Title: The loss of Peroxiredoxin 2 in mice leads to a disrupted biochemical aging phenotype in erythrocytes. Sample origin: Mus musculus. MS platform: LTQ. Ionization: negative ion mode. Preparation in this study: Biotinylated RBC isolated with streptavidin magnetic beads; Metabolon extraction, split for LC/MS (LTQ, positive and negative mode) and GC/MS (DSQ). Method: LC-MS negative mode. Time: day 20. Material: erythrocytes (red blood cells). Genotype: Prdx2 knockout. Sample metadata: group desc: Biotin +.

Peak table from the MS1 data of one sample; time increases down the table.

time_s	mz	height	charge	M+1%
238	462.6	9.6e2	-	-
239	242.3	1.0e4	-	-
239	298.3	2.3e3	-	-
239	325.4	1.2e3	-	-
239	342.5	1.0e3	-	-
239	518.0	1.0e3	-	-
239	477.8	2.3e3	1	48
239	356.3	1.7e3	-	-
239	398.1	1.1e3	-	-
239	422.3	9.7e2	-	-
240	273.0	1.9e3	-	-
240	341.2	1.6e3	-	-
240	367.4	1.4e3	-	-
240	397.2	1.2e3	-	-
240	434.4	1.1e3	-	-
240	350.3	1.6e3	-	-
240	400.0	1.1e3	-	-
240	444.6	1.1e3	-	-
240	500.2	9.5e2	-	-
241	225.1	1.7e3	-	-
241	327.3	1.7e3	-	-
241	272.2	1.2e3	-	-
241	362.8	1.1e3	-	-
241	438.7	1.0e3	-	-
241	504.8	9.2e2	-	-
241	259.2	2.5e3	-	-
241	451.0	2.0e3	1	25
241	387.9	1.3e3	-	-
241	386.9	1.1e3	-	-
241	432.7	1.1e3	-	-
241	409.1	9.9e2	-	-
241	417.7	2.1e3	-	-
241	308.9	1.4e3	-	-
241	419.1	1.3e3	-	-
241	462.2	1.2e3	-	-
241	262.6	1.1e3	-	-
241	238.1	9.4e2	-	-
242	314.2	3.6e3	-	-
242	337.0	1.3e3	-	-
242	478.6	1.1e3	-	-
242	540.6	1.1e3	-	-
242	513.2	1.1e3	-	-
242	480.0	1.1e3	-	-
242	215.2	3.1e3	-	-
242	417.1	1.6e3	-	-
242	365.5	1.1e3	-	-
242	424.7	9.5e2	-	-
243	313.3	4.7e3	-	-
243	502.4	2.5e3	-	-
243	419.7	2.4e3	-	-
243	667.5	1.7e3	-	-
243	453.1	1.7e3	-	-
243	336.1	1.3e3	-	-
243	709.7	1.3e3	-	-
243	661.1	1.3e3	-	-
243	461.8	1.2e3	-	-
243	651.2	1.2e3	-	-
243	348.9	1.1e3	-	-
243	379.2	1.0e3	-	-
243	496.4	9.5e2	-	-
243	219.1	1.1e4	-	-
243	217.1	3.7e3	-	-
243	435.9	2.7e3	-	-
243	523.6	2.2e3	-	-
243	368.4	2.0e3	-	-
243	210.0	1.9e3	-	-
243	484.9	1.9e3	-	-
243	810.7	1.9e3	-	-
243	663.2	1.8e3	-	-
243	286.3	1.8e3	-	-
243	472.5	1.7e3	-	-
243	393.0	1.5e3	-	-
243	504.1	1.5e3	-	-
243	598.5	1.4e3	-	-
243	459.1	1.3e3	-	-
243	625.3	1.2e3	-	-
243	599.4	1.2e3	-	-
243	531.4	1.2e3	-	-
243	387.8	1.1e3	-	-
243	394.7	1.1e3	-	-
243	467.0	9.4e2	-	-
244	316.2	1.1e4	-	-
244	314.9	1.0e4	1	33
244	253.2	7.7e3	-	-
244	218.1	6.1e3	-	-
244	136.4	5.6e3	-	-
244	178.2	5.1e3	-	-
244	190.2	4.4e3	-	-
244	589.0	4.0e3	-	-
244	418.7	3.0e3	-	-
244	751.0	2.5e3	-	-
244	327.0	2.3e3	-	-
244	536.4	2.2e3	-	-
244	447.1	2.1e3	-	-
244	412.9	1.9e3	-	-
244	624.1	1.8e3	-	-
244	328.1	1.8e3	-	-
244	460.9	1.8e3	-	-
244	477.3	1.8e3	-	-
244	378.6	1.6e3	-	-
244	389.8	1.4e3	-	-
244	303.3	1.4e3	-	-
244	273.7	1.4e3	-	-
244	338.2	1.3e3	-	-
244	577.6	1.3e3	-	-
244	653.5	1.3e3	-	-
244	366.6	1.3e3	-	-
244	376.8	1.2e3	-	-
244	324.3	1.2e3	-	-
244	354.8	1.2e3	-	-
244	291.2	1.2e3	-	-
244	546.6	1.2e3	-	-
244	649.4	1.1e3	-	-
244	352.6	1.0e3	-	-
244	343.3	9.5e2	-	-
244	397.6	9.3e2	-	-
244	203.0	5.2e3	-	-
244	494.4	2.5e3	-	-
244	452.4	2.1e3	-	-
244	194.2	2.0e3	-	-
244	224.8	1.8e3	-	-
244	216.2	1.6e3	-	-
244	590.5	1.5e3	-	-
244	414.6	1.4e3	-	-
244	670.2	1.4e3	-	-
244	388.8	1.3e3	-	-
244	554.2	1.3e3	-	-
244	363.4	1.3e3	-	-
244	527.6	1.3e3	-	-
244	290.1	1.2e3	-	-
244	535.4	1.1e3	-	-
244	534.1	1.1e3	-	-
244	359.0	1.1e3	-	-
244	717.6	1.1e3	-	-
244	532.6	1.1e3	-	-
244	490.6	1.0e3	-	-
244	564.9	9.8e2	-	-
244	155.2	5.5e3	-	-
244	202.2	2.3e3	-	-
244	370.5	2.3e3	-	-
244	715.6	2.1e3	-	-
244	367.3	2.1e3	-	-
244	586.5	1.8e3	-	-
244	246.1	1.8e3	-	-
244	251.8	1.7e3	-	-
244	308.5	1.6e3	-	-
244	484.6	1.5e3	-	-
244	240.1	1.5e3	-	-
244	434.0	1.4e3	-	-
244	421.8	1.4e3	-	-
244	457.3	1.1e3	-	-
244	431.7	1.0e3	-	-
244	326.0	9.9e2	-	-
245	249.0	2.3e3	-	-
245	328.8	2.1e3	-	-
245	197.0	1.9e3	-	-
245	233.2	1.5e3	-	-
245	416.6	1.1e3	-	-
245	111.3	4.3e3	-	-
245	329.5	1.6e3	-	-
245	274.2	1.3e3	-	-
245	525.8	1.2e3	-	-
245	367.7	1.1e3	-	-
245	442.6	1.0e3	-	-
245	572.7	1.0e3	-	-
245	477.7	9.7e2	-	-
246	554.8	1.2e3	-	-
246	547.2	1.0e3	-	-
246	605.2	9.8e2	-	-
246	366.2	9.6e2	-	-
246	455.4	9.2e2	-	-
246	313.1	8.5e3	1	22
246	372.5	1.4e3	-	-
246	268.2	1.4e3	-	-
246	470.0	1.1e3	-	-
246	578.3	1.1e3	-	-
247	587.9	1.0e4	1	39
247	664.3	3.2e3	-	-
247	252.3	1.7e3	-	-
247	338.7	1.5e3	-	-
247	326.5	1.4e3	-	-
247	610.6	1.4e3	1	47
247	301.8	1.2e3	-	-
247	653.1	1.1e3	-	-
247	387.1	1.1e3	-	-
247	673.3	9.9e2	1	61
247	357.6	9.6e2	-	-
247	627.3	9.3e2	-	-
247	604.1	2.2e3	-	-
247	392.4	1.3e3	-	-
247	606.3	1.0e3	-	-
247	461.3	9.8e2	-	-
247	648.3	9.7e2	-	-
248	311.3	2.3e3	-	-
248	459.5	1.1e3	-	-
248	479.2	1.1e3	-	-
248	398.6	1.0e3	-	-
248	503.7	1.0e3	-	-
248	281.1	1.1e4	-	-
248	396.5	1.5e3	-	-
248	455.9	1.5e3	-	-
248	343.0	1.3e3	-	-
248	346.9	1.1e3	-	-
248	491.5	1.1e3	-	-
249	356.1	3.3e3	-	-
249	342.4	1.9e3	-	-
249	377.2	1.2e3	-	-
249	471.1	1.1e3	-	-
249	424.8	1.1e3	-	-
249	427.6	1.0e3	-	-
249	302.2	9.7e2	-	-
249	369.0	9.7e2	-	-
249	294.0	2.5e3	-	-
249	395.8	1.3e3	-	-
249	434.5	1.3e3	-	-
249	486.7	1.0e3	-	-
250	365.1	1.7e3	-	-
250	429.7	1.5e3	-	-
250	412.5	1.2e3	-	-
250	506.8	1.0e3	-	-
250	439.3	1.0e3	-	-
250	478.0	9.8e2	-	-
250	332.8	1.5e3	-	-
250	373.5	1.2e3	-	-
250	331.7	1.2e3	-	-
250	413.3	1.0e3	-	-
250	403.1	9.8e2	-	-
251	327.3	1.3e3	-	-
251	272.4	1.3e3	-	-
251	339.4	1.3e3	-	-
251	394.4	1.2e3	-	-
251	442.2	1.1e3	-	-
251	430.9	1.1e3	-	-
251	445.1	9.6e2	-	-
251	313.1	6.2e3	-	-
251	258.9	1.6e3	-	-
251	398.0	1.2e3	-	-
251	456.5	1.2e3	-	-
251	335.5	1.1e3	-	-
252	228.2	3.3e3	-	-
252	435.7	1.3e3	-	-
252	280.4	1.3e3	-	-
252	516.4	9.8e2	-	-
252	262.3	9.6e2	-	-
252	512.3	9.3e2	-	-
252	329.0	2.0e3	-	-
252	244.2	1.7e3	-	-
252	483.9	1.4e3	-	-
252	374.7	1.2e3	-	-
252	446.2	1.0e3	-	-
252	408.2	9.7e2	-	-
252	453.5	9.4e2	-	-
253	524.3	1.9e3	1	46
253	326.9	1.6e3	-	-
253	407.7	1.2e3	-	-
253	617.6	9.8e2	-	-
253	594.9	9.6e2	-	-
253	459.0	9.4e2	-	-
253	432.3	1.3e3	-	-
253	355.1	1.1e3	-	-
253	386.6	1.0e3	-	-
253	415.4	9.5e2	-	-
253	460.5	1.2e3	-	-
253	519.8	1.1e3	-	-
253	450.5	1.1e3	-	-
253	479.7	1.0e3	-	-
254	398.8	1.9e3	-	-
254	462.2	1.6e3	-	-
254	490.9	1.4e3	-	-
254	307.3	1.2e3	-	-
254	420.6	1.0e3	-	-
254	575.6	1.0e3	-	-
254	553.9	1.0e3	-	-
254	544.1	9.5e2	1	43
254	462.6	1.7e3	-	-
254	344.1	1.6e3	-	-
254	442.7	1.4e3	-	-
254	564.0	1.3e3	-	-
254	350.1	1.2e3	-	-
254	376.6	1.2e3	-	-
254	528.5	9.9e2	-	-
254	361.5	9.7e2	-	-
255	502.2	4.3e3	1	45
255	345.2	2.3e3	-	-
255	328.1	1.7e3	-	-
255	484.5	1.5e3	-	-
255	566.0	1.2e3	-	-
255	655.0	1.2e3	1	67
255	322.6	1.1e3	-	-
255	359.1	9.7e2	-	-
255	637.5	9.5e2	-	-
255	345.8	1.7e3	-	-
255	387.6	1.6e3	-	-
255	429.4	1.4e3	-	-
255	384.8	1.2e3	-	-
255	362.9	1.1e3	-	-
255	367.4	1.1e3	-	-
256	326.3	1.6e3	-	-
256	266.4	1.3e3	-	-
256	452.2	1.0e3	-	-
256	374.0	9.9e2	-	-
256	392.1	9.5e2	-	-
256	589.7	9.5e2	-	-
256	333.6	3.5e3	-	-
256	364.0	1.7e3	-	-
256	513.0	1.2e3	-	-
256	544.7	1.0e3	-	-
257	253.1	1.1e4	-	-
257	353.3	1.2e3	-	-
257	482.5	9.8e2	-	-
257	197.1	4.1e3	-	-
257	370.4	2.1e3	-	-
257	546.6	1.3e3	-	-
257	399.3	1.2e3	-	-
257	348.1	1.1e3	-	-
257	412.7	1.0e3	-	-
257	366.1	9.8e2	-	-
257	536.3	9.7e2	-	-
258	465.3	1.0e3	-	-
258	342.3	9.9e2	-	-
258	313.1	2.8e3	-	-
258	264.3	2.0e3	-	-
258	286.4	1.8e3	-	-
258	370.8	1.6e3	-	-
258	434.5	1.2e3	-	-
258	401.8	1.1e3	-	-
258	237.1	1.8e3	-	-
258	384.4	1.6e3	-	-
258	431.6	1.5e3	-	-
258	309.2	1.2e3	-	-
258	300.5	1.2e3	-	-
258	608.5	9.8e2	1	60
259	502.6	1.8e3	-	-
259	506.8	1.3e3	-	-
259	351.3	1.2e3	-	-
259	441.7	1.2e3	-	-
259	376.5	1.2e3	-	-
259	127.2	4.6e3	-	-
259	478.6	1.2e3	-	-
259	388.3	1.2e3	-	-
259	561.6	1.2e3	1	48
259	498.4	1.1e3	-	-
259	426.9	1.0e3	-	-
259	433.6	9.9e2	-	-
260	440.0	1.8e3	-	-
260	362.5	1.2e3	-	-
260	398.5	9.8e2	-	-
260	448.7	9.3e2	-	-
260	416.2	4.9e3	1	44
260	242.3	2.1e3	-	-
260	438.0	1.4e3	-	-
260	500.7	1.3e3	-	-
260	315.5	1.1e3	-	-
260	491.6	9.8e2	-	-
260	363.3	9.7e2	-	-
260	520.0	9.5e2	-	-
260	432.3	9.4e2	-	-
261	273.1	1.5e3	-	-
261	261.2	2.9e3	-	-
261	303.4	1.5e3	-	-
261	601.9	1.1e3	-	-
261	407.5	9.4e2	-	-
261	516.9	9.3e2	-	-
261	304.0	9.3e2	-	-
262	372.8	2.3e3	-	-
262	267.1	1.8e3	-	-
262	415.1	1.4e3	-	-
262	344.9	1.3e3	-	-
262	574.2	1.0e3	-	-
262	270.4	2.4e3	-	-
262	539.4	1.0e3	-	-
262	595.3	1.0e3	-	-
262	504.8	9.8e2	-	-
262	612.5	9.7e2	-	-
262	670.3	9.3e2	-	-
263	248.2	1.8e3	-	-
263	417.7	1.5e3	-	-
263	535.3	1.2e3	-	-
263	538.7	9.6e2	-	-
263	465.1	9.3e2	-	-
263	328.4	2.1e3	-	-
263	555.7	1.4e3	-	-
263	331.4	1.3e3	-	-
263	585.7	1.1e3	-	-
263	337.0	1.0e3	-	-
263	259.1	2.0e3	-	-
263	375.4	1.4e3	-	-
263	224.3	1.3e3	-	-
263	400.2	1.3e3	-	-
263	642.7	1.0e3	-	-
263	522.8	9.2e2	-	-
264	399.1	1.9e3	-	-
264	344.3	9.6e2	-	-
264	374.7	4.5e3	-	-
264	313.1	3.3e3	-	-
264	244.1	1.6e3	-	-
264	314.4	1.5e3	-	-
264	443.6	1.4e3	-	-
264	322.6	1.1e3	-	-
264	446.9	9.7e2	-	-
